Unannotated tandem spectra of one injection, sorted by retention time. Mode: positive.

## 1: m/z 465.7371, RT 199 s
129.1016,1.00
120.0783,0.95
215.1384,0.94
171.0757,0.58
136.0750,0.57
258.1109,0.51
123.0450,0.50
187.0898,0.50
199.1091,0.48
285.1226,0.47
116.0698,0.46
212.1014,0.46
159.0904,0.45
180.1005,0.44
240.1339,0.44
216.1425,0.41
274.1565,0.40
210.0874,0.38
181.0474,0.36
191.1170,0.36
276.1381,0.36
251.1373,0.35
157.0623,0.35
230.1364,0.35
431.2287,0.35
185.1335,0.35
171.1121,0.34
130.0856,0.32
165.1066,0.32
198.0872,0.32
109.0287,0.32
419.1573,0.32
348.1739,0.31
111.0502,0.31
147.0806,0.31
156.0755,0.31

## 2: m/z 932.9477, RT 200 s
414.1968,1.00
325.1874,0.61
297.1897,0.57
169.1331,0.57
681.3210,0.54
584.2710,0.49
204.0844,0.48
138.0548,0.39
415.2006,0.35
226.1172,0.33
366.1375,0.33
168.0651,0.28
186.0763,0.27
144.0651,0.27
298.1978,0.26
283.1389,0.24
268.1293,0.23
382.2058,0.23
649.3370,0.23
851.3977,0.23
337.1937,0.23
354.2079,0.22
317.1430,0.22
254.1459,0.22
592.2834,0.21
479.2667,0.20
155.0801,0.19
650.3255,0.18
471.2168,0.18
171.0764,0.18
917.4461,0.18
316.1305,0.17
916.4497,0.17
557.3145,0.17
326.1877,0.17
682.3243,0.15

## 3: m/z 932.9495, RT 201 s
414.1966,1.00
325.1856,0.62
297.1914,0.56
681.3198,0.49
226.1195,0.35
584.2672,0.32
415.1978,0.29
169.1321,0.25
382.2055,0.25
682.3178,0.24
138.0542,0.22
186.0748,0.22
317.1455,0.20
535.2487,0.20
268.1292,0.19
479.2597,0.19
396.1903,0.16
649.3300,0.16
282.1461,0.13
746.3782,0.13
168.0640,0.13
240.1336,0.12
916.4499,0.11
851.3844,0.11
254.1488,0.11
354.2149,0.10
204.0860,0.10
930.4735,0.10
859.4067,0.10
185.0886,0.10
521.2741,0.10
683.3205,0.09
213.1201,0.09
802.3749,0.09
321.1566,0.09
862.9166,0.09

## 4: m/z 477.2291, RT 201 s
477.2304,1.00
221.0802,0.35
222.0846,0.05
136.0743,0.04
177.0543,0.04
265.1534,0.03
197.1269,0.03
187.1089,0.03
230.1406,0.02
418.1748,0.02
444.2115,0.02
348.1725,0.02
234.1338,0.02
126.0512,0.02
167.0790,0.02
177.0869,0.02
181.0918,0.02
156.0729,0.02
211.1382,0.02
120.0824,0.02
107.0885,0.02
129.1022,0.02
150.0589,0.02
417.1494,0.02
162.0938,0.02
179.0913,0.02
210.0966,0.02
130.0646,0.02
128.0800,0.02
138.0572,0.02
242.1449,0.02
206.0558,0.02
229.1170,0.02
201.1217,0.02
172.0814,0.02
295.1440,0.02

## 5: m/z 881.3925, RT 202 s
655.2914,1.00
656.2971,0.29
204.0857,0.22
535.2505,0.22
692.2860,0.20
558.2375,0.19
802.3749,0.14
632.3019,0.13
693.2935,0.12
297.1099,0.12
136.0741,0.12
268.1291,0.10
138.0555,0.10
186.0747,0.10
535.7482,0.09
657.2959,0.09
461.1877,0.09
526.2428,0.07
412.1557,0.07
803.3843,0.07
195.1119,0.07
155.0823,0.07
559.2427,0.07
168.0632,0.07
339.1613,0.07
583.7887,0.07
450.2130,0.07
126.0569,0.06
633.3130,0.06
252.1294,0.06
411.1480,0.06
705.3276,0.06
321.1500,0.06
532.2538,0.06
401.6917,0.05
560.2361,0.05

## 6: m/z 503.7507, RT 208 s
120.0808,1.00
287.1494,0.93
344.1795,0.77
245.1146,0.72
227.1013,0.68
230.1398,0.68
130.0871,0.64
199.1070,0.53
201.1216,0.52
117.0656,0.51
304.1733,0.51
229.1160,0.51
129.1043,0.50
216.0934,0.49
159.1140,0.48
213.1282,0.47
110.0712,0.45
155.0841,0.44
221.1268,0.44
212.1252,0.43
500.2800,0.42
211.1133,0.41
212.1011,0.41
302.1520,0.41
112.0854,0.40
171.0770,0.40
151.0868,0.40
156.0889,0.39
226.1176,0.39
330.1499,0.38
156.0825,0.35
147.1109,0.35
175.0687,0.35
458.1940,0.34
375.1660,0.34
204.0680,0.32

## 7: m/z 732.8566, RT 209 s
159.1129,1.00
260.1424,0.84
159.0919,0.69
126.0560,0.67
187.1048,0.61
144.0668,0.54
204.0881,0.53
288.1360,0.52
130.0624,0.52
688.3642,0.36
173.1232,0.34
228.1334,0.33
130.0898,0.32
189.0860,0.32
129.0650,0.31
245.1807,0.30
346.1872,0.30
217.1135,0.29
227.1214,0.29
347.2000,0.29
201.1229,0.29
226.1160,0.28
585.3220,0.27
217.0810,0.27
148.0611,0.27
175.1186,0.27
270.1454,0.27
288.1468,0.27
137.0231,0.26
348.2132,0.26
166.0505,0.26
245.1163,0.26
186.0830,0.25
167.1155,0.25
456.2272,0.25
473.2746,0.25

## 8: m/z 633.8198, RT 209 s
187.1075,1.00
187.0705,0.31
159.0754,0.26
300.1546,0.22
110.0706,0.16
272.1623,0.14
171.1121,0.12
383.1651,0.12
188.1097,0.10
371.1964,0.10
211.1440,0.09
141.0678,0.08
185.1294,0.07
143.1175,0.07
213.1217,0.07
183.1489,0.07
225.0978,0.07
280.1659,0.06
365.1598,0.06
355.1699,0.06
210.0901,0.06
593.3052,0.06
312.1282,0.06
179.0872,0.06
284.1628,0.06
585.3246,0.06
330.1885,0.05
188.0740,0.05
235.1183,0.05
468.2572,0.05
435.2330,0.05
399.2207,0.05
527.2433,0.05
229.1523,0.05
284.1399,0.05
256.0936,0.05

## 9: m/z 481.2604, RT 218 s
481.2624,1.00
136.0764,0.10
159.0899,0.08
155.0774,0.07
276.1224,0.07
120.0793,0.06
127.0393,0.06
110.0717,0.06
226.1159,0.05
352.1002,0.05
217.0834,0.05
147.1108,0.05
197.0849,0.05
150.0608,0.05
316.1604,0.05
204.1355,0.05
240.1137,0.05
175.1196,0.05
190.0625,0.05
194.1177,0.05
219.1363,0.05
331.1232,0.05
187.1493,0.05
195.0796,0.05
323.1400,0.05
229.1511,0.04
201.1262,0.04
211.1391,0.04
255.1461,0.04
101.0695,0.04
207.1115,0.04
210.0847,0.04
156.0767,0.04
258.1606,0.04
312.2008,0.04
159.1176,0.04

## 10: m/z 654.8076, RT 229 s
191.1021,1.00
159.0893,0.51
187.1039,0.47
159.1127,0.34
136.0739,0.31
213.1220,0.30
258.1454,0.28
244.1298,0.28
110.0712,0.27
129.1040,0.25
288.1471,0.25
260.1421,0.24
175.1200,0.23
120.0795,0.23
187.1437,0.21
375.1956,0.21
435.1816,0.21
155.0825,0.20
302.1367,0.19
195.0776,0.19
211.1121,0.19
572.2524,0.18
130.0636,0.18
235.1170,0.18
130.0851,0.18
216.1416,0.18
228.1042,0.18
535.1995,0.18
270.1420,0.17
137.0660,0.17
300.1686,0.17
199.0699,0.17
203.1038,0.17
157.0945,0.17
173.0932,0.16
300.1302,0.16

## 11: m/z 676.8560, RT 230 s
245.1124,1.00
186.0859,0.80
129.1006,0.39
357.1725,0.33
204.0877,0.33
301.1159,0.32
471.2092,0.28
159.0900,0.27
242.0766,0.24
215.1437,0.23
229.1593,0.22
130.0879,0.22
226.1480,0.22
187.0888,0.21
227.1078,0.21
187.1080,0.20
169.0613,0.20
229.1208,0.18
213.1239,0.18
201.1257,0.18
115.0859,0.18
210.0908,0.17
326.1518,0.17
383.1972,0.17
110.0707,0.17
249.1655,0.17
192.0733,0.17
414.2013,0.16
246.1420,0.16
255.1765,0.16
249.1077,0.16
127.0848,0.16
302.1161,0.16
242.1870,0.16
405.1700,0.16
492.2028,0.16

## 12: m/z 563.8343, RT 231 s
183.1487,1.00
116.0690,0.95
196.0583,0.91
237.1224,0.78
155.0807,0.66
136.0753,0.58
403.0799,0.57
379.0788,0.56
337.0736,0.54
252.1295,0.54
230.1115,0.53
211.1409,0.51
451.1049,0.48
197.1275,0.47
120.0812,0.46
325.0680,0.46
229.1525,0.44
128.0680,0.41
207.1090,0.40
213.0863,0.40
171.1140,0.39
254.1481,0.38
213.1214,0.37
184.1526,0.36
127.0371,0.35
349.0691,0.35
219.1216,0.35
226.1536,0.35
344.7097,0.34
127.0835,0.34
171.0759,0.34
201.1232,0.33
225.1221,0.32
392.7349,0.32
288.1302,0.31
449.2834,0.31

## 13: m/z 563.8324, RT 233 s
136.0742,1.00
213.1604,0.93
201.0674,0.83
159.0909,0.80
237.1246,0.79
195.0810,0.77
110.0700,0.75
120.0799,0.74
180.0985,0.73
379.0798,0.70
391.0874,0.70
116.0703,0.67
229.1508,0.64
344.2147,0.63
166.0877,0.61
129.1008,0.61
196.0637,0.60
299.1336,0.60
427.1053,0.59
230.1136,0.59
449.1258,0.58
138.0543,0.56
124.0755,0.56
253.1201,0.54
247.1082,0.54
156.0763,0.53
97.0311,0.52
177.1146,0.52
194.1212,0.51
295.1701,0.51
295.0527,0.50
361.0729,0.49
252.1363,0.48
328.1691,0.48
421.1364,0.47
179.1172,0.46

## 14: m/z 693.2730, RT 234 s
511.1692,1.00
382.1391,0.70
535.1669,0.70
693.2739,0.69
512.1725,0.58
477.1779,0.54
203.1017,0.51
201.1217,0.48
513.1614,0.46
132.1045,0.43
173.0915,0.42
136.0771,0.42
261.1221,0.42
308.1076,0.35
676.2546,0.35
358.1775,0.34
155.1176,0.34
126.0553,0.33
222.1109,0.32
665.2725,0.32
217.1198,0.31
233.1615,0.30
212.1356,0.30
459.2204,0.29
511.2548,0.29
376.1862,0.29
181.0985,0.28
264.1432,0.28
110.0698,0.27
285.0916,0.27
168.0666,0.27
567.2881,0.27
407.2083,0.26
359.1726,0.26
385.1377,0.26
159.0892,0.26

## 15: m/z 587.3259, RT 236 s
244.0918,1.00
136.0745,0.80
585.2896,0.57
213.1237,0.46
129.1013,0.44
156.0775,0.42
457.2375,0.42
457.7368,0.41
138.0568,0.37
284.1247,0.36
130.0860,0.35
173.0536,0.34
219.1367,0.33
215.1414,0.32
319.1009,0.32
126.0565,0.31
227.1092,0.30
116.0716,0.30
238.0668,0.30
120.0812,0.30
236.1325,0.30
201.1232,0.29
144.0616,0.29
225.1246,0.29
357.1787,0.29
308.2003,0.29
535.2404,0.28
142.0643,0.28
236.0866,0.27
389.1405,0.27
429.1620,0.27
211.1471,0.27
183.1076,0.27
200.0994,0.27
231.1672,0.27
343.1603,0.27

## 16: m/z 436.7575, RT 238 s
173.1284,1.00
129.1017,0.55
201.1234,0.40
229.1545,0.37
180.1003,0.31
216.1360,0.29
316.1493,0.22
229.1150,0.18
136.0764,0.18
198.1225,0.17
174.1301,0.16
348.1172,0.12
297.1190,0.12
192.0968,0.12
156.0766,0.12
157.0743,0.11
214.1186,0.11
183.1485,0.10
229.0874,0.10
242.1261,0.10
226.1153,0.09
298.1135,0.09
128.0675,0.09
186.1214,0.09
287.1789,0.09
205.0970,0.09
110.0714,0.09
128.1083,0.09
225.0734,0.09
150.0898,0.08
201.0996,0.08
307.1634,0.08
321.1609,0.08
130.1053,0.08
169.1326,0.08
243.0808,0.08

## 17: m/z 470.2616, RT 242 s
147.0444,1.00
183.1134,0.95
204.1011,0.85
243.1309,0.67
242.1498,0.57
324.2276,0.38
197.1268,0.36
470.2650,0.34
132.1034,0.32
339.1680,0.28
110.0689,0.28
119.0454,0.28
205.1042,0.26
211.1067,0.25
453.2390,0.24
273.1390,0.24
177.1065,0.23
201.1244,0.23
129.1013,0.23
180.0980,0.23
252.1364,0.22
221.1284,0.22
136.0746,0.21
155.1165,0.21
229.1517,0.21
222.1358,0.21
312.1603,0.20
243.1635,0.20
181.0957,0.19
255.1115,0.19
389.2149,0.19
279.1728,0.18
229.1200,0.18
101.0707,0.17
220.1091,0.17
341.1794,0.17

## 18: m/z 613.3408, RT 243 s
613.3409,1.00
592.3843,0.11
593.3861,0.08
430.3326,0.02
229.1542,0.02
594.3908,0.02
313.1867,0.01
431.3378,0.01
127.0411,0.01
120.0824,0.01
185.1284,0.01
215.1388,0.01
429.3218,0.01
384.2263,0.01
399.2206,0.01
156.0772,0.01
116.0682,0.01
611.3480,0.01
201.1228,0.01
314.1722,0.01
97.0322,0.01
393.1433,0.01
145.0483,0.01
181.1030,0.01
189.0865,0.01
227.0459,0.01
213.1269,0.01
235.1081,0.01
610.3030,0.01
221.1252,0.01
223.1482,0.01
283.1732,0.01
156.1039,0.01
259.0957,0.01
173.0881,0.01
333.1471,0.01

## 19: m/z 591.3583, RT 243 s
133.0856,1.00
177.1131,0.67
129.1033,0.39
136.0743,0.39
215.1365,0.37
229.1522,0.34
201.1214,0.32
430.3362,0.31
186.0938,0.30
130.0909,0.29
110.0678,0.27
245.1112,0.26
180.0984,0.25
157.0957,0.24
189.0880,0.23
306.1542,0.23
131.0799,0.22
218.0878,0.22
216.1236,0.22
343.1681,0.21
298.1382,0.21
413.1836,0.21
116.0723,0.20
205.0940,0.20
493.2079,0.20
173.1277,0.20
201.1401,0.20
261.1245,0.20
301.1565,0.20
159.0909,0.20
227.1747,0.20
323.1443,0.20
344.1872,0.20
187.1426,0.20
402.1659,0.20
199.1771,0.19

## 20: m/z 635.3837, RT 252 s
215.1374,1.00
229.1533,0.91
353.1531,0.76
133.0863,0.71
335.1364,0.60
343.1662,0.57
234.1219,0.51
136.0766,0.50
177.1126,0.50
325.1529,0.48
120.0810,0.48
295.1478,0.48
361.1801,0.45
323.1419,0.42
466.2323,0.38
199.1778,0.37
180.1030,0.36
303.1629,0.36
326.1538,0.36
484.2452,0.35
359.1576,0.35
248.0960,0.34
467.2354,0.34
191.1196,0.34
212.0731,0.33
243.1301,0.33
258.0806,0.33
371.1617,0.32
138.0563,0.32
389.1736,0.31
273.1357,0.30
581.3074,0.30
199.0740,0.30
473.1537,0.30
204.0851,0.30
437.2378,0.30

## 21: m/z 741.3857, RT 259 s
741.3862,1.00
326.2039,0.17
290.0941,0.11
249.1610,0.10
215.1403,0.10
136.0742,0.09
230.1243,0.09
229.1531,0.09
159.0914,0.08
177.0540,0.08
187.1045,0.07
287.1450,0.06
268.0799,0.06
277.1568,0.06
120.0793,0.06
166.0865,0.06
180.1013,0.06
274.1112,0.06
288.1376,0.06
204.0878,0.06
260.1279,0.06
244.1655,0.06
349.1465,0.06
138.0567,0.05
201.1241,0.05
286.1363,0.05
379.0837,0.05
328.1197,0.05
251.0717,0.05
379.2054,0.05
390.1624,0.05
425.1604,0.05
246.0875,0.05
210.0939,0.05
104.0699,0.05
545.2963,0.05

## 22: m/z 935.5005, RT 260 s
935.5038,1.00
204.0874,0.10
213.1229,0.07
138.0543,0.06
366.1408,0.05
217.0828,0.05
287.1473,0.04
180.1013,0.04
173.0957,0.04
529.1961,0.04
326.1710,0.04
186.0776,0.04
600.3344,0.04
617.2712,0.04
274.1161,0.04
824.0790,0.03
286.1522,0.03
200.1129,0.03
355.1614,0.03
331.1878,0.03
212.0391,0.03
892.3593,0.03
112.0759,0.03
133.0923,0.03
400.1194,0.03
45.0201,0.03
215.0805,0.03
449.1239,0.03
141.1016,0.03
321.1598,0.03
924.7722,0.03
268.0811,0.03
336.2407,0.03
611.9623,0.03
258.1085,0.03
794.3379,0.03

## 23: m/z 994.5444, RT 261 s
768.3776,1.00
769.3810,0.46
994.5444,0.19
671.3215,0.13
770.3823,0.09
227.1747,0.05
126.0539,0.04
672.3304,0.04
204.0849,0.04
324.2266,0.04
195.1113,0.03
574.2701,0.03
673.3222,0.02
508.2414,0.02

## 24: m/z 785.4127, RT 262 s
785.4139,1.00
189.0848,0.02
213.1200,0.02
120.0822,0.02
303.1663,0.02
155.0785,0.02
301.1511,0.01
304.1644,0.01
180.1017,0.01
282.1376,0.01
116.0736,0.01
542.2206,0.01
214.1228,0.01
343.1207,0.01
677.2969,0.01
215.1423,0.01
339.1557,0.01
99.0454,0.01
204.0868,0.01
285.1198,0.01
640.1907,0.01
451.1483,0.01
147.0720,0.01
173.1266,0.01
127.0853,0.01
555.2172,0.01
215.0980,0.01
445.1898,0.01
500.2427,0.01
549.6283,0.01
782.4505,0.01
203.1018,0.01
305.1639,0.01
299.1367,0.01
399.2691,0.01
366.1488,0.01

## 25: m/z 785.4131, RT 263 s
785.4128,1.00
303.1674,0.04
133.0854,0.03
180.1018,0.02
329.1447,0.02
343.1833,0.02
280.1384,0.02
329.1716,0.01
279.1345,0.01
168.0595,0.01
175.0918,0.01
363.1256,0.01
328.1796,0.01
234.1192,0.01
201.1236,0.01
564.2635,0.01
303.1282,0.01
322.1137,0.01
159.0919,0.01
371.2335,0.01
189.0697,0.01
299.1443,0.01
409.2360,0.01
783.4676,0.01
368.7750,0.01
307.0968,0.01
462.1920,0.01
245.1293,0.01
301.0712,0.01
478.1343,0.01
356.1493,0.01
468.2314,0.01
102.0580,0.01
152.0322,0.01
395.2041,0.01
270.3282,0.01

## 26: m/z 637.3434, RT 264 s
229.1541,1.00
297.1600,0.56
216.1231,0.53
355.1622,0.36
246.1144,0.33
345.1794,0.32
180.1006,0.31
325.1530,0.30
234.1354,0.27
583.3109,0.25
327.1672,0.22
553.3024,0.21
198.1125,0.19
373.1758,0.19
182.1153,0.18
230.1614,0.18
150.0902,0.17
363.1914,0.16
299.1736,0.15
326.1551,0.14
298.1613,0.12
264.1190,0.12
136.0753,0.11
309.1601,0.11
243.1363,0.11
213.1265,0.11
454.2334,0.10
130.0847,0.10
225.1253,0.10
311.1719,0.10
183.1197,0.09
215.1435,0.09
312.1528,0.09
346.1829,0.09
337.1536,0.09
215.0804,0.09

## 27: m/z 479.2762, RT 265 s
180.1015,1.00
156.0735,0.17
133.0865,0.16
181.1044,0.16
303.1694,0.14
120.0804,0.12
124.0750,0.10
177.1094,0.08
110.0709,0.08
122.0581,0.07
285.1298,0.07
167.0855,0.07
179.1148,0.07
228.1163,0.07
200.1275,0.07
137.0592,0.07
149.0253,0.06
208.0962,0.06
263.1341,0.06
206.0823,0.06
257.1230,0.06
185.0865,0.06
213.0926,0.06
205.0997,0.06
234.1201,0.06
371.1666,0.06
235.1066,0.05
289.1075,0.05
155.0836,0.05
219.1161,0.05
234.0507,0.05
400.1790,0.05
124.0393,0.05
183.1436,0.05
243.1240,0.05
321.1163,0.05

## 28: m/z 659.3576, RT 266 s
229.1546,1.00
228.0977,0.44
226.1548,0.33
175.0717,0.25
157.0604,0.23
246.1083,0.19
147.0760,0.18
129.1021,0.16
333.1405,0.14
376.2235,0.14
268.1272,0.14
230.1582,0.14
315.1302,0.10
313.1881,0.10
286.1407,0.10
403.2346,0.10
159.0768,0.09
325.2226,0.09
120.0810,0.09
559.3239,0.08
511.2872,0.08
180.1015,0.07
157.0973,0.07
592.3426,0.07
493.2891,0.07
307.2105,0.06
493.7885,0.06
472.2916,0.06
181.0974,0.06
199.1083,0.06
171.1136,0.06
412.2543,0.06
610.3564,0.05
305.1470,0.05
250.1152,0.05
300.1529,0.05

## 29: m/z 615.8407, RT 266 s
229.1545,1.00
159.0765,0.39
131.0815,0.37
226.1554,0.36
493.7884,0.19
376.2243,0.15
246.1083,0.15
157.0982,0.14
120.0794,0.14
185.0924,0.12
230.1567,0.11
268.1307,0.11
472.2899,0.11
129.1014,0.11
199.1073,0.09
559.3248,0.09
171.1133,0.09
136.0752,0.09
493.2941,0.09
227.1571,0.09
180.1011,0.08
325.2199,0.08
412.2561,0.08
512.2924,0.08
610.3543,0.07
181.0977,0.07
110.0708,0.07
286.1394,0.07
303.1652,0.07
377.2223,0.07
217.1317,0.06
256.1645,0.06
513.2333,0.06
130.0503,0.06
414.2396,0.06
365.2185,0.06

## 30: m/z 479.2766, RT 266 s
180.1016,1.00
303.1692,0.18
181.1067,0.11
167.0909,0.08
166.0857,0.07
124.0758,0.07
304.1746,0.06
156.0733,0.06
199.0953,0.05
201.1217,0.05
187.1129,0.05
168.1048,0.05
133.0856,0.05
112.0851,0.04
187.1460,0.04
155.0717,0.04
157.1036,0.04
137.0598,0.04
169.1288,0.04
274.1243,0.04
263.1371,0.04
182.0888,0.04
229.1187,0.04
302.1399,0.04
375.2072,0.04
187.0858,0.04
226.1218,0.04
269.1378,0.04
195.1170,0.04
338.1721,0.04
270.1244,0.04
225.1083,0.04
354.1599,0.04
121.0677,0.04
130.0658,0.04
179.0916,0.04

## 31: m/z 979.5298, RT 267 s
979.5295,1.00
204.0860,0.17
138.0548,0.13
180.1030,0.08
173.0939,0.07
229.1530,0.07
366.1387,0.06
127.0417,0.06
304.1680,0.06
251.1036,0.06
977.5110,0.06
371.1883,0.05
287.1480,0.04
331.1674,0.04
303.1660,0.04
391.1976,0.04
187.1095,0.04
671.7534,0.04
242.0762,0.04
957.3835,0.04
123.0453,0.04
159.0827,0.04
186.0750,0.04
168.0666,0.04
467.2450,0.03
284.1723,0.03
111.0495,0.03
230.1386,0.03
500.2211,0.03
504.2872,0.03
810.3181,0.03
958.5340,0.03
137.0233,0.03
375.2038,0.03
412.3147,0.03
787.5193,0.03

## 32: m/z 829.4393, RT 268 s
829.4396,1.00
303.1709,0.08
183.1480,0.03
180.1013,0.02
254.1237,0.02
290.1272,0.02
182.0813,0.02
201.1247,0.02
110.0723,0.02
204.0824,0.02
358.1574,0.02
153.1004,0.02
215.1390,0.02
272.1552,0.02
187.1074,0.02
754.4432,0.02
512.2565,0.02
596.2170,0.02
371.1497,0.02
163.0558,0.02
551.2516,0.02
168.0674,0.02
435.1795,0.02
313.1917,0.02
315.1683,0.02
229.1523,0.02
431.2262,0.02
435.1466,0.02
279.1283,0.02
138.0560,0.02
415.2185,0.02
284.1922,0.02
385.1510,0.02
151.0438,0.02
747.0040,0.02
814.4690,0.02

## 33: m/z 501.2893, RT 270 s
180.1019,1.00
155.0694,0.76
498.7531,0.64
133.0875,0.63
498.2468,0.61
111.0449,0.59
199.0962,0.59
166.0856,0.56
120.0796,0.50
301.1535,0.47
245.1316,0.44
215.1366,0.43
201.1220,0.40
218.0789,0.37
113.0620,0.35
229.1536,0.35
137.0605,0.34
161.0945,0.34
138.0595,0.33
243.1235,0.33
110.0714,0.33
267.1447,0.32
156.0766,0.32
158.0900,0.31
212.1032,0.30
239.1489,0.30
230.1225,0.30
197.1266,0.30
444.1586,0.30
129.1035,0.29
127.0863,0.29
183.1190,0.28
205.1628,0.28
290.1570,0.28
297.1537,0.28
343.1613,0.28

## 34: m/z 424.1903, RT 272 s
180.1015,1.00
124.0757,0.16
303.1702,0.14
181.1039,0.14
304.1722,0.05
208.0948,0.04
138.0915,0.04
182.1082,0.03
162.0914,0.02

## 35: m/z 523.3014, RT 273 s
199.1795,1.00
133.0844,0.75
227.1755,0.70
180.0992,0.43
137.0595,0.38
295.1632,0.38
136.0737,0.36
199.0943,0.36
166.0879,0.35
111.0445,0.32
113.0629,0.30
520.7671,0.30
155.0696,0.29
520.2648,0.26
177.1122,0.23
200.1798,0.23
191.0794,0.22
243.1224,0.20
235.1098,0.19
296.1635,0.19
110.0699,0.19
99.0439,0.19
159.0892,0.18
521.2630,0.18
130.0853,0.18
343.1549,0.16
86.0935,0.16
153.0570,0.15
228.1787,0.15
157.1329,0.15
305.1636,0.15
193.1058,0.15
217.1014,0.14
309.1591,0.14
192.1035,0.14
268.1340,0.14

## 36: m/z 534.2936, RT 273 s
180.1009,1.00
305.1575,0.37
393.2101,0.36
349.1835,0.34
527.7605,0.31
528.2586,0.30
261.1289,0.29
390.1654,0.29
155.0703,0.27
228.0989,0.26
217.1033,0.22
181.1040,0.22
243.1175,0.22
407.1945,0.20
177.1080,0.20
199.0954,0.19
166.0862,0.19
133.0845,0.18
437.2325,0.18
327.1390,0.17
110.0696,0.17
367.1627,0.16
137.0572,0.16
162.1125,0.15
111.0449,0.15
279.1471,0.15
139.0859,0.15
120.0821,0.14
244.0941,0.14
153.0651,0.14
259.1165,0.14
319.1255,0.14
477.2344,0.13
245.1079,0.13
131.0714,0.13
242.1128,0.12

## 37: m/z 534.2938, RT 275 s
180.1016,1.00
133.0859,0.94
349.1825,0.89
120.0791,0.64
393.2077,0.64
305.1552,0.61
481.2658,0.58
261.1309,0.57
111.0448,0.55
217.1028,0.47
242.1103,0.45
243.1195,0.45
350.1772,0.41
153.0643,0.41
287.1441,0.40
155.0722,0.39
199.0954,0.39
136.0729,0.36
437.2343,0.36
228.0951,0.34
522.2639,0.33
331.1725,0.33
131.0668,0.32
195.1252,0.31
459.2204,0.31
179.1226,0.31
183.1478,0.29
166.0875,0.29
482.2685,0.27
129.0526,0.27
177.1130,0.27
182.0880,0.27
167.0845,0.26
323.1577,0.26
361.1847,0.25
528.2577,0.24

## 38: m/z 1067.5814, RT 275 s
1067.5801,1.00
204.0850,0.05
138.0534,0.05
303.1691,0.04
229.1542,0.04
186.0739,0.04
133.0856,0.03
366.1369,0.03
419.2183,0.03
187.1099,0.03
177.1117,0.02
548.2961,0.02
654.3361,0.02
145.0507,0.02
375.2045,0.02
287.1482,0.02
299.1409,0.02
409.8354,0.02
1032.5648,0.02
407.1117,0.02
702.7342,0.02
835.8870,0.02
908.1100,0.02
471.2121,0.02
972.7388,0.02
1064.6632,0.02
309.1939,0.02
143.0848,0.02
534.1047,0.02
1039.0443,0.02
844.1079,0.02
990.4313,0.02
922.3679,0.02
147.0701,0.02
475.2899,0.02
109.0641,0.02

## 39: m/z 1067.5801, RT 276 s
1067.5793,1.00
366.1387,0.06
287.1490,0.05
186.0791,0.04
168.0653,0.04
1046.5852,0.03
201.1264,0.03
303.1743,0.03
133.0874,0.03
138.0561,0.03
188.0681,0.03
331.1747,0.03
156.0717,0.03
204.0844,0.03
229.1571,0.03
221.1482,0.03
237.0984,0.03
720.2625,0.03
999.5289,0.02
1054.7821,0.02
303.1422,0.02
667.7704,0.02
337.0831,0.02
486.2616,0.02
575.2615,0.02
260.1251,0.02
433.1472,0.02
347.1197,0.02
115.0733,0.02
306.1504,0.02
873.1420,0.02
852.0382,0.02
391.1220,0.02
474.1266,0.02
751.2686,0.02
196.1177,0.02

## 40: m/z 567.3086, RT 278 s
564.2888,1.00
564.7924,0.94
565.2931,0.35
133.0857,0.27
565.7946,0.20
393.2085,0.16
261.1314,0.15
155.0674,0.15
542.2797,0.14
437.2369,0.13
349.1825,0.13
99.0456,0.11
199.0948,0.10
217.1020,0.10
303.1694,0.10
542.7785,0.10
287.1470,0.09
565.3596,0.08
388.1797,0.08
180.1044,0.08
251.0816,0.08
124.0770,0.08
173.0997,0.08
137.0576,0.07
263.1365,0.07
305.1528,0.07
177.1119,0.07
247.1550,0.07
213.1271,0.07
288.1482,0.07
126.0570,0.07
277.0931,0.07
233.0710,0.06
109.0296,0.06
211.1041,0.06
243.1178,0.06

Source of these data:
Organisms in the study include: Homo sapiens, Rattus norvegicus
MS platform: maXis
Preparation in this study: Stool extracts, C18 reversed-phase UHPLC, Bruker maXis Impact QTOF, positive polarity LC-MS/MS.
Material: stool
Method: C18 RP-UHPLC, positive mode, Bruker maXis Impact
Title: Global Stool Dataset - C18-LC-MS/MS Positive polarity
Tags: Stool
